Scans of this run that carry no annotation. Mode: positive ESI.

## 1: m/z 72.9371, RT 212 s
55.2903 <568> 55.2963 <153> 56.3224 <505> 62.1458 <717> 62.1514 <339> 63.5839 <279> 63.5925 <221> 66.7776 <1000> 66.7830 <588> 66.7886 <329> 66.7945 <160> 66.8013 <209>

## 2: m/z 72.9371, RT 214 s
50.9059 <1000> 52.2653 <376> 52.5414 <406> 57.1526 <457> 58.1017 <414>

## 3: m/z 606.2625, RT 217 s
51.0319 <180> 51.0495 <84> 79.9546 <292> 99.0394 <112> 129.1051 <206> 201.1810 <155> 245.0755 <1000> 245.0935 <355> 245.1168 <82> 297.0781 <170> 297.0912 <110> 297.1224 <98> 300.1462 <694> 368.2337 <82> 376.1794 <117> 438.2321 <295> 475.1687 <875> 475.2166 <103> 493.4178 <103> 498.7531 <76> 606.2665 <646>

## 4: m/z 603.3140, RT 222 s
71.0694 <150> 118.0654 <137> 144.0780 <175> 227.1404 <191> 244.1262 <380> 279.1022 <139> 355.1307 <153> 370.2000 <117> 416.2140 <147> 440.9119 <144> 446.3703 <123> 472.2003 <117> 479.1689 <172> 480.2122 <175> 486.2941 <150> 488.2757 <135> 509.2366 <152> 524.3063 <372> 529.9346 <175> 533.2389 <119> 542.2744 <123> 542.3123 <117> 550.2628 <198> 559.3219 <140> 566.9225 <147> 569.9493 <134> 575.2779 <151> 576.2953 <154> 583.2921 <119> 586.3801 <164> 603.3153 <1000>

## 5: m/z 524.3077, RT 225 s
67.8963 <246> 126.0528 <212> 133.0595 <205> 154.1164 <186> 183.1478 <218> 227.1371 <293> 299.2339 <182> 314.1714 <1000> 314.1865 <217> 328.2202 <235> 337.1938 <265> 340.2465 <226> 394.7012 <212> 399.2082 <175> 405.2109 <179> 405.2513 <242> 409.1120 <262> 435.1914 <193> 482.5551 <265> 491.2713 <198> 501.3088 <175> 514.2229 <206> 524.3083 <654>

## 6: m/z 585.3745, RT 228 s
102.0909 <43> 121.0523 <84> 123.1156 <45> 127.0864 <50> 223.2040 <53> 249.1413 <56> 302.1504 <42> 314.1688 <56> 326.0713 <37> 326.1800 <39> 338.3374 <50> 351.2034 <38> 361.1828 <40> 428.2440 <49> 468.2748 <57> 470.2949 <39> 470.3074 <43> 473.4052 <53> 524.3007 <84> 525.3128 <63> 549.3010 <40> 560.2843 <44> 564.2874 <51> 565.3308 <37> 585.3744 <1000>

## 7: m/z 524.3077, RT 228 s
159.1590 <23> 194.0932 <236> 194.1201 <36> 194.1492 <24> 217.1193 <183> 217.1484 <21> 244.0958 <137> 282.1026 <54> 314.1716 <1000> 314.1864 <258> 314.2023 <105> 314.2198 <68> 314.2359 <39> 314.2473 <24> 357.7799 <46> 357.7996 <34> 451.1074 <138> 451.1507 <27> 511.3921 <104> 511.4307 <25>

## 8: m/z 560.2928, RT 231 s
117.1462 <60> 186.1238 <733> 186.1481 <161> 186.1611 <83> 186.1740 <44> 188.1488 <584> 188.1861 <38> 188.2006 <37> 198.1210 <37> 202.1048 <245> 202.1214 <63> 202.1339 <43> 217.1169 <1000> 217.1449 <126> 217.1606 <90> 218.1226 <727> 218.1530 <106> 218.1640 <60> 218.1900 <47> 231.1011 <214> 231.1129 <86> 312.2000 <229> 312.2099 <125> 312.2227 <72> 415.4673 <105> 449.0336 <194> 449.0772 <126> 449.0938 <69> 451.9793 <34> 453.1694 <224>

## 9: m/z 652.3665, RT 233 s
80.0360 <89> 216.1252 <117> 229.1543 <144> 244.1297 <109> 302.1510 <151> 314.1718 <292> 384.7742 <97> 389.1849 <115> 426.2071 <83> 467.2392 <89> 473.4003 <100> 490.2900 <92> 490.4312 <100> 504.2495 <172> 507.0638 <94> 524.3049 <198> 567.3085 <111> 568.0333 <117> 576.2926 <120> 582.3235 <109> 585.3727 <201> 586.3770 <82> 592.2905 <116> 613.9771 <106> 633.3047 <90> 634.3575 <86> 640.2525 <89> 652.3656 <1000>

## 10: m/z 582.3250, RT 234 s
118.0824 <555> 118.0952 <214> 118.1031 <98> 181.0989 <97> 237.9580 <258> 237.9856 <63> 254.1501 <663> 254.1751 <81> 329.1840 <305> 329.1945 <219> 341.1476 <174> 341.1671 <80> 360.2877 <261> 363.3526 <70> 363.3753 <73> 414.2019 <230> 432.0482 <133> 432.0611 <89> 474.7531 <194> 493.4497 <56> 497.1759 <252> 497.1989 <119> 550.7215 <87> 565.1696 <555> 565.2127 <95> 582.3248 <1000>

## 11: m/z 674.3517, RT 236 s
72.9369 <151> 96.9855 <89> 149.0940 <96> 194.1164 <124> 216.0947 <98> 229.1577 <102> 244.1294 <631> 300.9958 <99> 338.1797 <91> 338.2468 <126> 407.2387 <107> 410.1880 <106> 426.1895 <118> 459.6598 <103> 501.2226 <104> 504.2445 <1000> 504.2735 <138> 559.2397 <98> 580.8640 <100> 585.3763 <139> 589.3280 <122> 603.3116 <105> 617.0464 <106> 620.3110 <90> 627.3743 <151> 646.9105 <125> 647.2969 <96> 652.3152 <109> 652.3665 <254> 653.3688 <211> 656.8069 <91> 670.3622 <92> 674.3515 <921>

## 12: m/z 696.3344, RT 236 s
70.0653 <229> 70.0820 <34> 113.8430 <31> 142.8990 <47> 156.0157 <58> 274.2395 <35> 299.8531 <28> 312.3843 <31> 314.2645 <33> 416.4152 <155> 439.8213 <25> 439.8392 <53> 439.9294 <25> 440.0409 <91> 440.0655 <39> 446.6747 <82> 446.6893 <51> 565.3904 <88> 566.1154 <64> 571.3205 <44> 606.1925 <50> 616.2985 <106> 634.3529 <290> 634.3687 <179> 634.3915 <83> 652.3710 <495> 652.4067 <58> 652.4213 <28> 652.4781 <27> 661.9954 <32> 691.2099 <28> 691.2487 <32> 691.2694 <25> 696.3259 <883> 696.3437 <1000>

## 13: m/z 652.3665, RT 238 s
96.0688 <94> 120.0825 <88> 205.0966 <106> 223.0970 <112> 223.2056 <90> 229.1548 <102> 236.8454 <113> 314.1680 <204> 357.2120 <99> 359.6710 <129> 366.1722 <118> 391.1043 <103> 395.7030 <127> 406.2302 <125> 456.2542 <110> 473.3904 <128> 486.2516 <93> 490.2812 <142> 514.2424 <118> 524.3072 <142> 525.2366 <93> 577.2482 <104> 582.3100 <95> 627.3688 <292> 630.3267 <445> 630.3466 <145> 631.3326 <120> 634.3598 <186> 652.3666 <1000>

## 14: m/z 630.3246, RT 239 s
120.0809 <65> 140.0699 <92> 230.7408 <54> 244.1295 <629> 244.1585 <69> 244.1744 <50> 352.7257 <37> 369.1907 <115> 369.2007 <63> 376.6667 <34> 391.1931 <38> 517.9929 <37> 530.3180 <59> 533.4206 <38> 586.2074 <62> 627.3555 <94> 627.3879 <22> 630.3271 <1000>

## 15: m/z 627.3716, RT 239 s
70.0653 <370> 70.0750 <122> 70.0818 <47> 217.1273 <421> 217.1552 <67> 217.1928 <35> 228.0006 <48> 244.1194 <55> 251.0325 <120> 251.0441 <56> 251.0566 <39> 266.1803 <168> 266.2004 <41> 266.9578 <67> 289.7634 <171> 289.7910 <125> 289.8013 <82> 289.8167 <56> 289.8434 <36> 294.1868 <517> 294.2007 <192> 294.2130 <84> 294.2256 <38> 318.1687 <486> 318.1872 <178> 318.2213 <33> 318.2379 <36> 484.7307 <38> 529.3792 <52> 610.2126 <249> 610.2372 <119> 627.3724 <1000>

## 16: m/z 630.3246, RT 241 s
70.0663 <192> 229.1548 <515> 244.1292 <274> 265.2513 <184> 274.1074 <182> 279.1313 <224> 377.2294 <173> 392.2198 <203> 395.6912 <239> 430.1908 <208> 453.9679 <176> 472.2669 <193> 473.3998 <326> 491.2777 <266> 506.5634 <194> 507.2079 <388> 508.2353 <219> 511.7507 <239> 549.7854 <239> 550.0706 <219> 574.2552 <174> 578.2925 <229> 582.2445 <241> 589.2823 <182> 611.5748 <190> 626.3505 <193> 627.3690 <361> 628.1957 <196> 630.3220 <1000>

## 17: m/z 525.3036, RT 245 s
50.0275 <145> 50.0399 <29> 50.0670 <53> 127.0867 <212> 127.1000 <62> 127.1298 <26> 152.1603 <52> 152.1696 <51> 155.0791 <153> 155.0890 <61> 160.1277 <29> 181.1153 <62> 181.1435 <57> 181.1556 <33> 215.1417 <237> 215.2509 <36> 227.1114 <163> 227.1393 <40> 253.9771 <65> 254.1520 <137> 254.1646 <68> 272.1614 <1000> 272.1806 <183> 272.1935 <146> 272.2142 <49> 272.2262 <39> 311.1804 <45> 410.2734 <55> 421.1703 <35> 426.2792 <44> 438.2692 <87> 439.1331 <108> 459.0561 <104> 459.0752 <40> 486.2554 <46> 525.3052 <965>

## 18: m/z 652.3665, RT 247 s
70.0648 <358> 70.0808 <78> 78.8798 <57> 80.0319 <82> 134.8355 <57> 136.1477 <79> 136.1575 <63> 160.1422 <156> 206.1153 <79> 206.1325 <60> 217.1177 <281> 282.1682 <63> 304.1628 <186> 304.1830 <58> 314.1535 <70> 314.1743 <192> 339.2050 <163> 344.1839 <512> 344.2218 <81> 345.1855 <93> 415.1974 <370> 427.2585 <181> 436.2571 <81> 465.9185 <58> 472.1691 <180> 537.4639 <83> 540.4250 <59> 572.3516 <144> 573.1471 <64> 585.3259 <180> 585.3364 <163> 585.3758 <244> 634.3100 <164> 634.3318 <157> 635.3450 <109> 652.3657 <1000>

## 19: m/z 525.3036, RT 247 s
114.8669 <71> 138.9722 <210> 153.1869 <997> 242.1821 <119> 254.1505 <156> 271.0446 <243> 271.0641 <110> 272.1605 <1000> 272.1948 <161> 281.1081 <342> 281.1207 <128> 328.2194 <446> 328.2467 <98> 477.2189 <600> 477.2361 <349> 477.2660 <127> 477.3362 <63> 486.1096 <176> 505.4026 <131> 505.4271 <84> 505.4479 <70> 525.2992 <95>

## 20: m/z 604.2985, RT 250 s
70.0647 <77> 70.0732 <35> 98.0593 <105> 177.2278 <116> 183.1517 <76> 197.1296 <133> 207.1973 <39> 244.1301 <291> 244.1378 <151> 244.1585 <50> 261.1218 <173> 261.1316 <116> 310.2181 <60> 326.1677 <100> 326.3328 <35> 332.2002 <45> 376.8244 <49> 402.2046 <37> 414.7154 <50> 441.2330 <450> 441.2505 <83> 441.2744 <35> 461.2295 <81> 489.2064 <36> 489.2388 <249> 489.2593 <94> 490.2527 <47> 503.7579 <47> 513.2513 <129> 513.2858 <35> 553.3348 <768> 553.3785 <130> 553.4021 <53> 595.1837 <116> 599.6752 <50> 604.2940 <1000>

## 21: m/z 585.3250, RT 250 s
77.9897 <67> 77.9972 <79> 86.0962 <209> 86.1122 <49> 116.0178 <66> 122.1056 <123> 122.1131 <78> 217.9600 <56> 227.1033 <401> 227.1317 <54> 232.1161 <88> 242.1486 <206> 242.1626 <76> 247.1331 <212> 279.1410 <145> 279.1589 <48> 326.1614 <350> 344.1806 <1000> 344.2016 <206> 344.2182 <79> 344.9384 <44> 405.4089 <81> 412.1146 <60> 461.2469 <170> 461.2756 <58> 489.2304 <458> 489.2700 <90> 517.6532 <50> 517.6835 <72> 532.3539 <55> 580.7128 <356> 580.7540 <82> 585.3184 <149>

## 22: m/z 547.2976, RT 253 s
56.9361 <164> 56.9451 <82> 217.1951 <514> 217.2231 <47> 279.1365 <85> 286.1383 <479> 286.1735 <59> 301.1996 <171> 301.2135 <56> 330.1676 <48> 333.1694 <210> 380.1757 <122> 380.1888 <61> 395.8080 <104> 405.9045 <350> 428.3634 <89> 439.1727 <537> 439.2278 <53> 460.0310 <165> 460.0548 <47> 463.2563 <1000> 463.2762 <243> 463.2946 <147> 475.2567 <209> 475.2786 <80> 493.2137 <132> 493.2288 <53> 493.2697 <74> 494.3734 <50> 495.2128 <76> 516.1507 <59> 529.4130 <60>

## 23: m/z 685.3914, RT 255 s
57.0790 <30> 91.0842 <124> 91.0960 <57> 116.9377 <36> 121.0497 <351> 121.0721 <47> 123.1168 <206> 123.1284 <62> 123.1378 <35> 124.1362 <44> 124.1523 <44> 202.1107 <148> 276.8458 <56> 276.8686 <62> 298.2411 <94> 298.2637 <36> 340.2154 <45> 375.8001 <66> 375.8127 <40> 425.2997 <379> 460.5474 <58> 564.4657 <30> 663.4321 <29> 672.6005 <74> 672.6196 <54> 685.3893 <1000>

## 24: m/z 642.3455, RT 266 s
87.9912 <57> 143.9360 <209> 151.9598 <69> 151.9677 <51> 226.1188 <497> 226.1321 <76> 245.1115 <505> 245.1345 <106> 245.1454 <47> 260.2007 <149> 261.0151 <49> 324.8482 <59> 355.1597 <418> 355.1924 <96> 363.2937 <66> 396.2272 <131> 396.2397 <53> 412.1833 <84> 431.8672 <55> 440.4797 <50> 440.5023 <96> 440.5172 <57> 455.2102 <174> 472.2419 <1000> 472.2773 <124> 472.3095 <44> 473.2046 <72> 500.3209 <54> 525.2683 <298> 525.7113 <44> 526.3895 <52> 560.2710 <383> 560.2957 <115> 561.2784 <60> 612.8488 <57> 642.3472 <830>

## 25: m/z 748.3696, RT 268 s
72.9378 <186> 74.0340 <126> 110.0720 <191> 121.0458 <174> 202.1237 <117> 217.1324 <212> 219.0858 <140> 248.1577 <113> 312.1945 <143> 326.3051 <109> 352.2014 <108> 377.1800 <118> 416.1889 <115> 433.2428 <153> 436.2143 <156> 456.2805 <198> 473.4027 <122> 488.7364 <149> 490.4236 <182> 525.7307 <127> 557.1898 <113> 617.8058 <128> 674.3486 <184> 690.3480 <158> 716.4450 <135> 748.3724 <1000>

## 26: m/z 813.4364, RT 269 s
71.0197 <183> 71.0448 <71> 75.8784 <67> 91.0924 <83> 91.1004 <58> 244.1293 <125> 292.2047 <70> 318.1692 <468> 318.2082 <74> 346.2638 <67> 470.1804 <115> 528.3022 <514> 528.3314 <82> 528.3505 <63> 533.8824 <76> 536.0862 <176> 536.1025 <181> 558.3281 <198> 558.3652 <62> 581.0106 <61> 597.3245 <185> 632.6613 <487> 632.7134 <70> 632.7327 <62> 695.3746 <191> 743.0243 <186> 748.3718 <1000> 748.4301 <137> 769.0884 <69> 786.1082 <92> 786.1281 <80> 803.7344 <203> 803.7522 <122> 813.4279 <439>

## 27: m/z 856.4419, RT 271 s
121.0520 <502> 131.9303 <315> 183.1527 <225> 224.1302 <317> 265.2484 <239> 360.1919 <238> 394.1924 <319> 399.3972 <305> 445.2088 <271> 490.4280 <275> 506.1559 <287> 506.2614 <232> 534.3152 <266> 537.2981 <312> 571.2916 <229> 599.1152 <249> 628.6415 <269> 632.2912 <255> 660.6735 <226> 671.2422 <243> 674.3582 <268> 706.8807 <252> 711.7939 <262> 719.2997 <247> 719.8122 <282> 724.1919 <228> 734.3510 <313> 763.7676 <251> 776.3893 <271> 785.8620 <245> 814.4589 <257> 826.2676 <316> 831.6774 <268> 836.3325 <279> 843.4269 <306> 856.4388 <1000>

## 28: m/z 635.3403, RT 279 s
70.0645 <279> 70.0802 <49> 201.0532 <81> 262.0727 <180> 296.1515 <123> 296.1629 <229> 296.1790 <81> 307.1295 <79> 314.1713 <1000> 314.2008 <157> 314.2207 <48> 314.7049 <94> 419.2233 <100> 427.2496 <208> 441.2210 <65> 489.2710 <96> 520.9857 <84> 557.2317 <82> 557.8479 <57> 569.2616 <64> 570.0539 <126> 570.0787 <50> 597.9256 <46> 599.3103 <97> 617.3220 <227> 617.3404 <296> 617.3601 <68> 617.3813 <67> 635.3411 <174>

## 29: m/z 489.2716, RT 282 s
54.0151 <133> 70.0648 <903> 70.0789 <163> 92.0285 <396> 92.0485 <173> 99.0814 <131> 138.1235 <123> 172.0856 <337> 211.1442 <1000> 218.1985 <108> 227.7585 <340> 227.7737 <173> 279.1348 <642> 279.1683 <111> 352.2796 <115> 376.1897 <396> 489.2755 <900>

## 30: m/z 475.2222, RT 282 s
70.0665 <1000> 70.0946 <76> 70.1015 <35> 85.1031 <163> 111.8490 <53> 111.8594 <21> 191.2073 <25> 219.0805 <187> 219.1083 <36> 219.1297 <23> 229.1544 <461> 229.1754 <111> 229.1946 <25> 229.2053 <23> 235.9000 <171> 235.9106 <98> 235.9232 <61> 235.9396 <31> 242.1466 <52> 242.1760 <33> 247.9824 <48> 289.1201 <166> 289.1329 <86> 289.1505 <53> 328.8954 <31> 409.8625 <45> 445.2396 <39>

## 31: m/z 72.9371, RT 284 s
65.1047 <1000>

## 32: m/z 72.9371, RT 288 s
51.7437 <1000> 51.7549 <331> 51.7613 <177> 54.3646 <427> 54.3690 <154> 57.1764 <136>

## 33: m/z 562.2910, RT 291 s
70.0662 <48> 84.8723 <51> 130.0855 <198> 130.0985 <67> 130.1064 <43> 175.1128 <122> 175.1208 <65> 185.0914 <214> 185.1056 <59> 185.1150 <48> 185.1267 <35> 198.2184 <53> 198.2386 <32> 203.1068 <104> 203.1282 <44> 229.0918 <202> 229.1550 <1000> 229.1803 <146> 229.2007 <33> 229.2291 <33> 276.8719 <298> 276.8837 <150> 276.9021 <65> 316.1317 <88> 326.2053 <280> 326.2234 <98> 326.2393 <43> 334.1434 <67> 360.1926 <338> 360.2088 <124> 431.1924 <149> 461.2879 <488> 461.3117 <186> 461.3311 <67> 476.2532 <50> 562.2930 <117>

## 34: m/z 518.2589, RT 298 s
50.9150 <78> 87.0912 <34> 127.8324 <31> 130.0293 <47> 238.1174 <124> 345.1238 <29> 351.2056 <345> 351.2241 <99> 351.2449 <42> 351.2748 <22> 374.2665 <19> 379.1975 <156> 379.2100 <104> 401.0710 <73> 401.0913 <28> 401.1718 <36> 401.1924 <18> 419.1864 <287> 419.2118 <72> 419.2275 <53> 461.9831 <213> 462.0048 <84> 478.2662 <48> 478.2835 <18> 518.2596 <1000>

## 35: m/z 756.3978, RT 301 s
67.9322 <119> 67.9434 <40> 91.9594 <36> 169.1377 <172> 169.1478 <96> 169.1591 <31> 212.1099 <164> 236.1688 <34> 237.2897 <123> 269.3017 <29> 360.1940 <59> 424.5015 <35> 440.2546 <42> 441.2530 <527> 441.2727 <145> 441.2946 <128> 441.3140 <51> 441.3379 <44> 442.5393 <55> 481.7045 <55> 509.2590 <42> 527.2829 <190> 527.3308 <29> 554.3350 <185> 554.3616 <49> 554.3851 <31> 583.9693 <82> 584.0009 <50> 646.0865 <218> 720.2740 <104> 720.2946 <49> 732.0663 <77> 732.0898 <75> 732.1061 <36> 756.3906 <1000>

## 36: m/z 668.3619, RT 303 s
70.0656 <253> 164.1069 <149> 212.1040 <452> 229.1517 <217> 230.1158 <180> 245.1277 <402> 246.1124 <157> 370.2308 <215> 414.0201 <148> 432.3937 <163> 440.2497 <1000> 440.2757 <157> 459.2569 <173> 474.3994 <144> 493.7428 <186> 521.3154 <167> 565.2990 <199> 570.0256 <148> 616.0831 <213> 621.3173 <162> 648.3826 <162> 666.6288 <218> 668.3610 <816>

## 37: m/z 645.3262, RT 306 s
55.9326 <281> 86.0959 <621> 120.0796 <613> 121.0503 <676> 141.1152 <394> 155.9972 <421> 194.1157 <319> 227.1053 <274> 238.1202 <452> 293.1714 <625> 293.2809 <312> 315.2279 <617> 331.6751 <350> 340.1340 <415> 428.2928 <282> 453.2253 <353> 459.2687 <285> 473.3998 <397> 509.3022 <329> 521.4979 <357> 558.2032 <289> 558.2540 <419> 570.5931 <316> 572.0630 <349> 622.3226 <310> 623.2901 <306> 627.3221 <386> 628.7357 <371> 645.3243 <1000>

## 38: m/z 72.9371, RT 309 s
68.0826 <1000>

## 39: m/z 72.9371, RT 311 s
70.5332 <1000>

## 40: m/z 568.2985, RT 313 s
70.0650 <287> 76.0536 <246> 119.8654 <260> 121.0506 <453> 132.8665 <259> 169.1336 <263> 197.1292 <332> 255.2442 <231> 292.1248 <238> 293.1716 <274> 328.2243 <1000> 328.2354 <271> 412.1299 <267> 428.2103 <253> 431.2218 <284> 437.2025 <603> 438.2040 <297> 473.3965 <373> 491.7617 <223> 547.2141 <329> 552.2370 <248> 565.7229 <250> 568.2970 <827>

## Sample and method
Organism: Bacillus subtilis
MS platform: 6545 Q-TOF LC/MS
Study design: Bacillus subtilis 3610 was grown with or without the tetrazolium salt TTC, which induces antimicrobial activity against Ralstonia solanacearum. Extracts were profiled by LC-MS and molecular networking to find induced metabolites.
Preparation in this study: Culture extracts analysed by LC-MS/MS on an Agilent 6545 Q-TOF.
Sample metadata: strain: NCIB 3610
Dataset: Bacillus subtilis 3610 TTC induction preliminary results v1
